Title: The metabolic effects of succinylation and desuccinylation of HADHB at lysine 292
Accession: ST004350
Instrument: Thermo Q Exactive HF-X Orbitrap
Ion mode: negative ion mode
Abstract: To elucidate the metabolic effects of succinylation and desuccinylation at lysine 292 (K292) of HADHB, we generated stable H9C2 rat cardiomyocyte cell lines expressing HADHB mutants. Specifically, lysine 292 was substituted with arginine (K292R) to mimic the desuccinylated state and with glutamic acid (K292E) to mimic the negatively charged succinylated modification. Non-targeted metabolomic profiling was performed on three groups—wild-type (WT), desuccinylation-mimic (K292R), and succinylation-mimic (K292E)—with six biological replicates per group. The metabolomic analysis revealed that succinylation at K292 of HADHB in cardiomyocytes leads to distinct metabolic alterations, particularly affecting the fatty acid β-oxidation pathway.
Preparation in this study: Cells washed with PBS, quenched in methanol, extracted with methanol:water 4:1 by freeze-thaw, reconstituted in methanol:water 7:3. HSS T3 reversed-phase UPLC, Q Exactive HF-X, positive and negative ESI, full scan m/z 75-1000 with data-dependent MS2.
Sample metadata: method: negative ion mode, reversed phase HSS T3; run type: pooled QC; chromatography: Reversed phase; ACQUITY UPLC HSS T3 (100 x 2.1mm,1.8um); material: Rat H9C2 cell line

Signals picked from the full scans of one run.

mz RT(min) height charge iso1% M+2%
277.2162 7.35 4.3e6 1 19 -
169.0512 7.35 6.5e5 - - -
556.3770 7.35 5.5e5 - - -
105.0446 7.35 5.2e5 - - -
393.3360 7.35 4.8e5 - - -
497.0894 7.36 3.5e6 1 46 51
149.0088 7.36 2.4e6 - - -
225.0614 7.36 2.3e6 - - -
166.0391 7.36 1.2e6 - - -
167.0367 7.36 9.5e5 - - -
130.0399 7.38 6.1e6 - - -
157.0510 7.38 4.3e6 - - -
120.0557 7.38 3.6e6 - - -
172.0617 7.38 3.6e6 - - -
118.0399 7.38 3.3e6 - - -
133.0506 7.38 3.3e6 - - -
171.0666 7.38 3.1e6 - - -
147.0665 7.38 2.7e6 - - -
186.0771 7.38 2.6e6 - - -
92.0241 7.38 2.4e6 - - -
159.0666 7.38 2.1e6 - - -
90.0085 7.38 2.0e6 - - -
205.0727 7.38 1.9e6 - - -
134.0347 7.38 1.7e6 - - -
163.0615 7.38 1.7e6 - - -
198.0779 7.38 1.7e6 - - -
124.0504 7.38 1.4e6 - - -
225.0883 7.38 1.3e6 - - -
91.0291 7.38 1.3e6 - - -
184.0622 7.38 1.3e6 - - -
158.0464 7.38 1.0e6 - - -
144.0559 7.38 8.9e5 - - -
210.0774 7.38 8.6e5 - - -
196.0617 7.38 6.9e5 - - -
149.0459 7.38 6.8e5 - - -
104.0243 7.38 6.6e5 - - -
148.0508 7.38 6.6e5 - - -
183.0663 7.38 6.6e5 - - -
200.0937 7.38 6.0e5 - - -
353.1743 7.38 6.0e5 - - -
182.0461 7.38 6.0e5 - - -
415.0334 7.38 5.2e5 - - -
148.0620 7.38 5.2e5 - - -
136.0504 7.38 4.8e5 - - -
467.2133 7.38 4.6e5 - - -
83.0241 7.39 6.0e6 - - -
285.2427 7.39 2.8e6 1 21 -
358.2964 7.39 1.1e6 - - -
334.2511 7.39 1.0e6 - - -
171.1014 7.39 9.2e5 - - -
337.2055 7.40 3.9e6 1 17 -
84.0081 7.40 3.3e6 - - -
388.2519 7.40 2.4e6 1 22 -
413.2912 7.40 5.3e5 - - -
361.2050 7.40 4.6e5 - - -
289.2352 7.41 1.6e6 - - -
771.5117 7.41 1.5e6 - - -
505.1698 7.41 1.2e6 - - -
335.1697 7.41 1.1e6 - - -
671.2668 7.41 1.0e6 - - -
255.1968 7.41 6.8e5 - - -
349.2050 7.41 5.5e5 - - -
764.5300 7.41 5.1e5 - - -
225.2210 7.41 4.9e5 - - -
424.9542 7.41 4.8e5 - - -
357.0767 7.41 4.6e5 - - -
351.1640 7.43 2.4e6 1 22 -
459.4331 7.43 1.7e6 - - -
341.2692 7.43 1.6e6 1 31 -
457.4200 7.43 1.4e6 - - -
281.2104 7.43 1.4e6 - - -
585.0155 7.43 1.2e6 1 44 -
287.2213 7.43 7.4e5 - - -
338.2709 7.43 6.2e5 - - -
426.9479 7.43 6.0e5 - - -
675.0720 7.43 5.4e5 - - -
378.2128 7.44 1.4e6 - - -
653.3011 7.44 1.2e6 1 43 -
635.2046 7.44 8.2e5 - - -
487.1573 7.44 7.4e5 - - -
599.2482 7.45 1.4e6 - - -
633.2073 7.45 1.1e6 - - -
341.1948 7.45 9.5e5 - - -
280.8136 7.45 8.7e5 - - -
631.2096 7.45 7.5e5 - - -
597.2502 7.45 6.9e5 - - -
448.9946 7.45 6.6e5 - - -
278.8162 7.45 5.5e5 - - -
309.2429 7.46 1.2e6 - - -
647.1066 7.46 1.2e6 - - -
106.0438 7.46 1.2e6 - - -
649.1080 7.46 9.4e5 - - -
367.2301 7.46 7.2e5 - - -
360.2672 7.46 5.8e5 - - -
601.2423 7.46 5.5e5 - - -
265.2530 7.46 5.4e5 - - -
469.0007 7.46 5.0e5 - - -
506.1705 7.46 4.4e5 - - -
463.0111 7.48 4.1e6 - - -
465.0068 7.48 3.3e6 - - -
